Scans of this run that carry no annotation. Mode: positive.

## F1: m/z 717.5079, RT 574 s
>30%: 184.0723 576.5082 | 5-30%: 87.0434 117.0907 141.0730 160.0322 175.0969 175.1341 176.1372 177.1361 184.1053 187.1255 206.1416 215.1541 233.1679 259.0489 282.2966 302.9817 303.3694 319.2634 331.1862 339.2841 353.3032 404.2930 420.3777 429.2807 434.3036 532.9911 575.5018 577.5197 578.5699 579.5403 598.3836 675.8019 676.9599 713.4411

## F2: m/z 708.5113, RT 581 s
>30%: 184.0733 608.3896 | 5-30%: 86.0944 87.0451 104.1053 115.0780 117.0946 125.0007 138.0901 181.2147 185.0756 185.1017 186.0553 186.0778 361.2717 486.9794 496.2715 497.2628 551.3267 552.3376 553.3370 564.5330 607.3890 663.4510 664.4587 705.4340 706.4514 706.5336 | <5%: 98.9827 110.1025 281.1511 515.0165 551.4301 608.1518 609.3941 687.4848

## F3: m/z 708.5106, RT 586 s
>30%: 184.0728 551.3286 607.3903 664.4575 | 5-30%: 185.0736 439.1972 460.9566 495.2679 496.2695 496.3161 552.3341 608.3949 609.3906 648.5090 663.4507 665.4673 | <5%: 86.0965 97.0641 103.8492 104.1106 131.8600 323.2790 327.0751 333.7670 381.0124 392.9663 411.2858 475.2954 484.7943 496.1744 553.3372 555.1665 602.9683 664.5735 706.5582 708.5210

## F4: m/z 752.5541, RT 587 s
>30%: 184.0708 361.2723 392.2926 | 5-30%: 81.0721 109.1060 115.0762 119.0875 147.1169 175.1408 181.1216 186.1281 203.1801 204.1796 207.2105 215.1492 229.1458 242.1252 270.2307 292.2995 295.2159 312.1397 312.2907 349.2647 351.2550 359.2707 360.2709 362.2775 366.2887 388.2950 505.3958 607.3908 609.5251 611.5478 613.5181 695.4551 711.0276

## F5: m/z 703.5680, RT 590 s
>30%: 184.0731 | 5-30%: 97.9512 119.0808 124.9972 184.0302 185.0802 313.2787 339.2903 364.2583 551.3276 563.5540 563.5870 663.4491 701.4118 | <5%: 86.0946 87.0396 97.0646 97.1012 104.1044 115.0717 149.1320 160.9814 245.2247 261.2481 265.2538 275.1245 279.2648 302.2137 346.2430 443.8708 495.2628 551.9724 561.5226 570.1609 607.3961 681.3522

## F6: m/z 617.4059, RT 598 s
>30%: 115.0783 133.0840 177.1203 269.2480 283.2622 284.8165 339.0572 360.3210 429.2726 429.3838 549.4633 607.7661 615.4513 615.5757 617.4017 | 5-30%: 140.0737 181.9437 215.1716 237.1096 264.1707 264.8464 279.0857 292.1227 342.7605 357.0007 358.1772 400.9187 469.3077 477.9990 553.5433 557.4554 579.0004 614.9272 615.4104

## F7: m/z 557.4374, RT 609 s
>30%: 557.4355 | 5-30%: 82.9460 150.9291 177.1098 184.9106 201.9817 224.0023 226.9424 247.1745 255.1224 285.8107 295.1544 359.2240 369.2736 373.0804 411.2898 413.1544 448.3051 469.3294 484.9344 500.1319 501.3774 515.3263 528.4211 554.3647 554.5682 555.3878

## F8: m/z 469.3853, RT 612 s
>30%: 469.3841 | 5-30%: 95.0863 135.1210 162.9191 173.1189 180.9794 185.0860 284.8229 285.2894 285.8235 296.1005 297.0214 326.2840 343.1353 343.1685 428.3168 439.4882 461.8566 466.5420 | <5%: 172.8941 254.2431 279.1915 367.3387 427.4163 429.1812

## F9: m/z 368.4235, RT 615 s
>30%: 368.4226 | 5-30%: 79.0531 109.1016 123.0415 139.8358 183.1822 184.1721 194.1234 255.0423 271.1294 279.2279 323.0316 324.3264 325.3322 326.3161 331.7065 333.3994 349.3155 350.3271 358.8652 366.3067 | <5%: 313.1230 325.2649

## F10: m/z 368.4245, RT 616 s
>30%: 368.4249 | 5-30%: 84.8740 95.0823 97.1049 183.1868 184.8884 213.1086 215.1564 221.1339 268.2630 295.2252 309.1851 314.0979 324.3268 325.3321 327.2286 349.3159 363.8756 | <5%: 184.0892 194.9911 230.9933 325.2646 325.2897

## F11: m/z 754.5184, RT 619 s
>30%: 184.0735 185.0749 200.1202 203.1245 361.2729 752.5491 | 5-30%: 87.0408 117.0893 157.1309 175.1282 191.9034 203.1752 229.1409 230.1457 231.1782 233.1925 258.1562 261.1683 262.1662 284.7126 287.2357 298.9228 307.2918 326.8089 392.2919 393.3015 403.2623 513.3499 525.3454 611.5389 614.5525 656.8576 664.4706 667.9185 678.3362 735.5679

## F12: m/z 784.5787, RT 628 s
>30%: 184.0719 | 5-30%: 95.0864 102.0600 111.1146 116.0890 124.1201 146.9830 160.0296 185.0780 213.1091 226.9452 283.0413 287.2000 302.2070 329.1272 337.2329 349.2643 417.2369 430.3974 530.3827 531.3949 577.4991 597.4892 597.5375 598.4829 617.5037 619.5148 622.9135 654.8109 667.5587 683.4504 722.4833 781.5544 782.5671 782.6434 784.5849

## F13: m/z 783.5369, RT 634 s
>30%: 87.0429 184.0736 200.1206 203.1263 229.1439 261.1745 313.7355 319.2090 617.5078 780.5473 781.5529 783.5433 | 5-30%: 86.0945 117.0934 146.9816 157.1197 164.9884 173.1111 242.1866 243.1589 258.1599 261.2191 289.1975 296.1861 304.8942 316.7036 342.7746 443.9837 584.3594 590.4539 597.4759 643.5427 721.4600 722.4780 722.5193 781.0641

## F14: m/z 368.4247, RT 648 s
>30%: 324.3249 368.4220 | 5-30%: 96.0796 165.0628 167.0069 182.1047 183.1793 184.8871 249.1285 249.2571 325.3330 350.3205 366.4522 | <5%: 260.2630 306.8799 325.3768

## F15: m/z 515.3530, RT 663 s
>30%: 515.3523 | 5-30%: 80.9467 147.9231 152.1500 161.0219 177.0646 181.0625 181.9490 184.8942 185.8875 200.8727 221.0073 230.9606 256.2620 261.1100 263.8572 274.2693 283.2612 284.2668 299.1598 318.7853 336.7987 345.0421 346.1988 347.1759 363.7854 364.7870 371.3082 375.1947 408.7930 411.2853 430.8057 446.1102 459.0290 469.3270 470.3179

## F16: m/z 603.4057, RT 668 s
>30%: 603.4045 | 5-30%: 87.0432 107.9729 135.0053 148.9764 159.0400 162.9976 175.0781 205.0409 216.9241 217.1584 224.8921 229.0127 234.1494 249.0932 267.0533 297.0588 335.1947 349.2376 365.3143 368.9899 437.0117 439.2794 446.9831 471.3455 532.4437 543.0087 556.2437 557.4539 560.3864 585.5367 586.5231 595.5845 600.3871 601.4379 601.5252

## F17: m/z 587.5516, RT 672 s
>30%: 587.5493 | 5-30%: 80.9562 90.9764 117.0878 128.9573 136.0223 158.9667 175.0347 184.8899 216.9270 226.9538 233.1907 298.0349 313.2062 321.1539 363.2036 401.2671 420.4410 421.0078 421.3015 507.3620 572.3833 576.5188 578.2479 584.5364 585.3874 | <5%: 177.1212 254.9998 309.1352 320.2248 343.2850 386.2001 425.8672 503.1708 543.3466 572.5212

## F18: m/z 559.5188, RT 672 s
>30%: 559.5190 | 5-30%: 148.9824 181.9500 189.0157 202.9019 216.9258 216.9727 226.1267 274.9054 285.8054 288.9866 292.2024 316.9641 317.2083 328.8514 333.1116 352.0619 357.0438 363.1812 372.1728 404.7589 433.6971 457.2660 457.8103 467.2368 493.0115 513.3527 515.3160 539.3228 551.1915 556.5669 557.3683 557.4633

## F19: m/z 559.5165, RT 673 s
>30%: 559.5178 | 5-30%: 90.9800 96.9273 98.9298 164.1196 235.9149 242.8532 273.1902 282.2736 284.9114 333.0854 336.9458 347.0697 358.1782 368.9308 393.2747 399.2498 411.2666 431.1497 437.1929 444.2538 445.3564 449.2747 455.3371 457.2734 503.3089 503.4595 513.3185 513.4190 515.3179 515.9038 516.3419 540.8737 545.4788 557.2551 557.3849

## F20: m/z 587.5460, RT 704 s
>30%: 587.5484 | 5-30%: 90.9818 190.0183 200.9482 201.0073 208.8898 216.9216 218.9163 219.0222 236.9219 256.9088 270.9784 272.9946 283.2745 302.8006 304.9698 315.0671 316.8657 325.1460 337.1296 353.0142 358.1946 404.7312 404.9712 409.2628 419.9930 421.2313 437.1858 441.2434 450.9839 463.9812 517.0297 520.8788 542.5078 545.2940 553.8405

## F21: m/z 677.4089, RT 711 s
>30%: 677.4046 | 5-30%: 90.9780 115.0827 135.0059 150.9390 158.9642 162.9171 184.9811 190.1232 190.9137 202.0102 229.9472 243.1380 244.8458 255.0179 278.1932 283.2627 307.8875 310.9366 315.2594 345.0945 369.2320 372.1752 383.0176 409.8846 472.9543 504.6996 513.3778 539.4224 604.9133 625.9151 656.4258 663.4438 673.0153 675.4473 675.5239

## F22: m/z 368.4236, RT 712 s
>30%: 324.3252 368.4241 | 5-30%: 97.0660 99.9186 133.0931 134.0166 168.9055 175.0312 184.1841 184.9808 185.1755 190.0766 256.8141 290.7279 295.1201 311.1779 325.3362 340.1451 349.3091 | <5%: 291.9426 305.0543 324.3734 366.2961

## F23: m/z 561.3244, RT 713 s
>30%: 559.3759 559.5144 561.3207 | 5-30%: 87.0434 90.9801 118.9659 140.9737 158.9626 175.0310 184.8887 206.8984 216.9215 218.9199 222.9797 256.9605 313.2043 327.3551 330.8422 374.9289 383.1294 448.8812 455.2081 456.8297 457.2929 461.4298 467.2983 506.2580 515.3134 516.3376 525.6958 549.6957 557.4923 558.4443 559.4269 559.5756 559.7663

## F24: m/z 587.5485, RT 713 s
>30%: 226.9559 587.5474 | 5-30%: 90.9740 107.9668 128.0619 158.9651 176.0634 184.8887 189.0555 193.8357 211.9266 216.9186 216.9713 217.0797 258.9175 261.1678 302.8534 315.1809 321.1483 328.1324 331.2184 337.0247 349.2122 359.2988 371.1664 400.9938 409.9438 429.2803 448.9865 460.3227 461.2718 486.1689 519.3072 525.3130 585.4606 585.4943

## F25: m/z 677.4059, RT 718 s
>30%: 677.4028 | 5-30%: 101.0643 125.8288 137.1015 158.9700 176.0739 184.9778 190.0489 206.8926 215.0109 236.9347 247.0865 247.2022 261.0616 274.8870 278.1827 372.1472 372.9568 387.1669 387.2491 396.1085 398.9899 402.7989 412.9880 415.2371 437.9519 506.1146 509.3351 513.0024 596.9442 599.9154 614.3447 641.3898 652.4572 664.4440 667.3987

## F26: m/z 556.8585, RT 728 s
>30%: 87.0411 123.0367 129.1027 133.0878 158.9579 161.0161 163.0048 184.2128 196.8130 203.1235 216.9175 217.9201 218.9163 223.0618 226.9514 262.9203 265.2915 286.9797 287.0134 323.1949 336.1844 342.7696 352.8904 373.8311 377.9703 443.1363 462.7481 469.3611 486.9867 492.9885 517.9875 537.9791 550.8543 553.8362 554.4201 554.8505

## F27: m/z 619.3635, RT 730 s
>30%: 619.3591 | 5-30%: 91.0555 119.8499 123.9451 140.9052 144.0800 157.1008 160.0470 176.0053 176.0633 184.8893 198.9557 216.9199 218.9256 225.1130 233.1811 238.9523 244.0556 269.1594 281.1113 283.0042 329.2061 352.8021 371.2312 390.0039 420.9070 429.2800 437.1203 446.2988 472.3132 553.3412 557.5201 557.6328 573.3541 591.1061 617.4081

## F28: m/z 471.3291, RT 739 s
>30%: 471.3274 | 5-30%: 104.9723 134.0258 139.0356 168.9907 170.0259 176.0635 184.8888 204.9929 206.9071 233.0315 233.9610 237.1461 243.9471 249.1408 251.0490 274.1594 291.7862 323.9903 334.9662 339.1997 343.1247 345.2415 346.1544 364.8478 374.2097 415.2699 425.2988 426.2874 427.2729 433.0076 449.3279 455.0175 459.3017 469.3031 469.3905

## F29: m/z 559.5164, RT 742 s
>30%: 559.5139 | 5-30%: 87.0452 133.0883 134.0164 148.9402 158.9635 162.9978 184.8886 190.0434 193.0117 202.8184 216.9741 218.9168 226.9523 228.9106 242.8522 244.8450 249.0653 270.8187 272.1682 286.1126 288.9406 305.8460 306.0859 325.1790 326.8552 379.1127 426.9890 444.3146 455.4072 468.2310 503.9078 514.4306 518.9808 536.3824 557.4451

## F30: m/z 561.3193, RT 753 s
>30%: 515.3168 559.3746 559.5119 561.3213 | 5-30%: 90.9747 136.1480 158.9599 217.9840 219.0978 220.9258 222.9752 234.9302 236.0955 239.9813 245.1141 258.1134 260.0492 269.0012 298.0584 299.9523 329.0056 359.1832 359.7108 407.2849 421.1041 431.1697 457.0346 457.2897 463.0120 481.2296 503.2933 504.0651 516.3090 516.3469 520.9764 559.8187

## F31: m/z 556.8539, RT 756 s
>30%: 128.1497 133.0862 158.9687 160.0346 193.0837 196.8697 203.1273 204.0093 216.9254 218.9212 226.9483 270.9858 271.1331 282.2726 284.9910 287.1697 289.1707 345.0014 422.9537 439.1179 449.2647 491.1609 554.3336 554.4117 554.8766 | 5-30%: 162.9979 200.9460 299.3421 321.1841 342.9479 394.2161 421.2256 489.2596 499.0206 509.3983 553.3626

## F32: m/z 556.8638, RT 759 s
>30%: 90.9765 135.0068 141.1707 159.1367 176.0700 192.9856 198.8647 213.0060 215.1408 216.9250 220.9586 226.9514 227.9600 235.1652 269.0018 303.0286 332.0787 336.9213 343.7901 371.1613 386.9900 420.8858 423.0255 425.3058 438.9792 441.0095 489.2366 496.4784 496.9879 532.9714 545.4202 552.1384 553.8508 554.3540 554.8554 555.2457

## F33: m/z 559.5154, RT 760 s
>30%: 559.5125 | 5-30%: 73.0680 96.9465 128.0213 135.0009 141.1648 144.9140 158.9663 162.0500 162.0753 184.8904 190.9665 194.1706 207.2129 212.9551 216.9302 226.9492 242.8460 252.9642 269.2475 273.0083 284.7827 286.9838 348.8963 354.9774 357.1407 371.2159 375.9995 483.1927 515.3278 515.3877 516.3170 522.2964 530.5378 536.3778 555.4522

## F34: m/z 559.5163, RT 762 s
>30%: 559.5189 | 5-30%: 101.0702 120.0000 134.9823 146.9840 158.9649 165.9216 168.9594 176.0738 184.8831 185.8873 204.9812 226.9449 242.2824 269.1822 304.9704 319.1385 323.0424 334.1658 354.9797 355.0196 358.9669 379.2016 427.0132 436.8583 437.1907 457.2797 509.5995 515.3194 516.3393 536.3914 550.9465 553.7152 556.8865 557.3585 557.4154

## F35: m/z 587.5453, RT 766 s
>30%: 587.5480 | 5-30%: 46.0763 77.0407 90.9739 90.9929 104.0070 147.0058 158.9648 165.9371 184.8860 201.1742 216.9595 217.9241 226.9530 233.9609 239.9583 247.8934 280.3320 282.2824 284.1290 284.8230 292.1868 294.9627 304.9116 308.8011 317.0293 376.9677 401.7305 439.0842 468.9712 487.3002 503.2879 585.4364 585.5204 585.5601 585.9512

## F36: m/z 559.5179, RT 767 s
>30%: 559.5182 | 5-30%: 80.9507 90.9753 132.9927 140.0436 158.9647 170.9636 184.8842 187.0392 210.8958 216.9243 225.1111 226.9521 251.1634 278.1742 289.0435 289.1314 294.9505 298.9720 314.2549 352.7927 352.8973 361.0056 367.1501 369.3626 394.8732 418.3966 425.1776 426.6668 427.0693 458.7968 489.8554 515.3241 557.2790 557.4902

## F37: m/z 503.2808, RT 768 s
>30%: 503.2827 | 5-30%: 80.9485 98.9196 129.9902 162.0495 164.0020 176.0770 184.8915 206.9042 213.0162 217.1149 230.9908 238.9526 242.8462 296.9429 299.1289 317.1392 318.8904 335.8800 336.9993 341.1943 358.2071 367.0953 371.1627 385.1712 399.2246 433.0987 444.3109 457.2715 457.3484 459.2847 466.2420 500.3715 501.2568 501.3347 501.3774

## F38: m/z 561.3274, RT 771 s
>30%: 559.3823 559.5204 561.3276 | 5-30%: 97.0663 134.0193 148.9287 162.0507 162.9097 163.1102 174.0102 183.0614 185.0057 190.9112 218.9178 226.8891 242.8409 245.8176 271.9268 282.2816 286.9653 308.9632 311.1895 311.8490 324.8938 330.8508 333.2342 348.9796 367.1537 371.1589 377.2704 381.0754 396.2290 430.7330 460.9962 497.5226 515.3281

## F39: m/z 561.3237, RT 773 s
>30%: 559.3848 559.5140 561.3248 | 5-30%: 90.9780 100.8688 135.0035 153.0564 155.9919 158.0144 158.9661 164.0050 172.0357 174.0439 184.8918 189.0696 214.0070 216.9220 218.9203 239.9003 242.2800 254.1550 282.2764 283.2826 293.2589 330.8485 346.7766 361.0765 388.4715 436.7932 459.1874 488.9923 515.3152 516.3319 541.5109 559.5800 559.6432

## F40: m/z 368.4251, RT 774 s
>30%: 368.4245 | 5-30%: 121.1028 183.1843 186.9059 189.0891 242.9338 254.9516 324.3266 325.3309 | <5%: 86.0930 174.9896 184.8867 185.1734 283.1426 297.3243 323.8770 325.2122 340.1461 352.1991

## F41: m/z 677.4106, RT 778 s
>30%: 677.4128 | 5-30%: 80.9452 90.9765 128.9529 134.0244 208.8890 216.8996 216.9272 226.9538 227.0096 233.1454 238.9542 249.9369 270.9844 284.8184 297.2704 304.1057 306.8956 318.9919 326.9835 330.2410 339.0555 351.2346 377.0979 380.9369 426.0170 495.2517 535.3512 551.3235 585.5369 652.4317 654.9882 664.4388 674.4785 675.2790 675.4495

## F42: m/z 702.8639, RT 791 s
>30%: 158.9655 226.9515 | 5-30%: 83.0838 98.1070 104.1027 121.0961 140.0692 155.0921 159.9671 184.0739 200.1048 216.9239 237.2202 251.7272 258.1671 293.9846 294.8885 294.9373 296.8683 333.2157 339.2824 362.8635 362.9226 362.9716 371.1559 432.8763 456.8777 483.0939 524.9774 561.0149 561.5377 564.5375 582.7767 669.4053 699.9988 700.4354

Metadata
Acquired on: maXis
Study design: Untargeted metabolomics of duodenum tissue from germ-free and specific-pathogen-free mice to see how the gut microbiota shapes the small-intestine metabolome, including bile acids. Several animals per group, with QC mixes and blanks.
Sample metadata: method: C18 reverse phase, ESI positive, maXis impact HD; run type: pooled QC
Study: GF vs. SPF Mouse Duodenum
